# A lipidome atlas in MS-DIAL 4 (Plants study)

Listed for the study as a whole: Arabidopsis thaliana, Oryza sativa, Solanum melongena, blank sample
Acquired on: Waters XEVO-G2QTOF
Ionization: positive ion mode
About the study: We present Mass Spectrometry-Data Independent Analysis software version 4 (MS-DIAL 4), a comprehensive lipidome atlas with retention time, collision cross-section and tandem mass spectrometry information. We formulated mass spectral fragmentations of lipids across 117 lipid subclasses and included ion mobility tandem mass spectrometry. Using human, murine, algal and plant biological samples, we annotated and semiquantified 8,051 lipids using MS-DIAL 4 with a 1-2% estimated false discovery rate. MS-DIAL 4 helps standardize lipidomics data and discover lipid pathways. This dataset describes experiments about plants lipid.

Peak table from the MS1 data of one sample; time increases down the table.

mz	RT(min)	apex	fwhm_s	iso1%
909.7947	9.43	2.2e3	9	-
610.6500	9.43	1.7e3	7	-
427.3736	9.43	1.3e3	38	-
1021.9021	9.43	1.3e3	13	91
921.8181	9.43	1.1e3	8	-
636.6581	9.43	9.5e2	8	-
111.0929	9.43	9.1e2	67	-
805.7547	9.43	6.5e2	11	-
395.3656	9.46	2.6e3	6	-
804.7620	9.46	1.5e3	9	-
919.8379	9.46	1.4e3	11	-
279.1585	9.46	9.3e2	12	-
754.7402	9.46	8.6e2	16	-
677.6153	9.46	6.5e2	12	-
1020.8842	9.46	5.8e2	7	-
1035.9130	9.46	5.2e2	13	-
228.1940	9.46	4.8e2	29	-
756.5534	9.46	3.6e2	18	-
409.3735	9.46	3.4e2	10	-
942.8484	9.48	2.0e3	11	54
968.8694	9.48	1.9e3	8	-
188.9546	9.48	9.8e2	19	-
910.6459	9.48	9.1e2	11	-
129.1031	9.48	8.9e2	59	-
678.6250	9.48	8.1e2	9	-
712.4780	9.48	7.8e2	9	-
893.5525	9.48	6.1e2	13	-
419.3080	9.48	5.8e2	11	-
125.1083	9.48	5.7e2	20	-
552.5554	9.48	5.3e2	11	-
823.7325	9.50	1.5e3	13	-
736.6886	9.50	1.4e3	7	-
951.7744	9.50	1.1e3	11	-
409.3837	9.50	1.0e3	13	-
937.8230	9.50	9.4e2	4	-
712.5039	9.50	6.2e2	18	-
690.5157	9.50	5.2e2	16	52
688.4875	9.50	4.5e2	10	-
1345.2451	9.50	4.2e2	12	-
683.6572	9.50	3.5e2	11	-
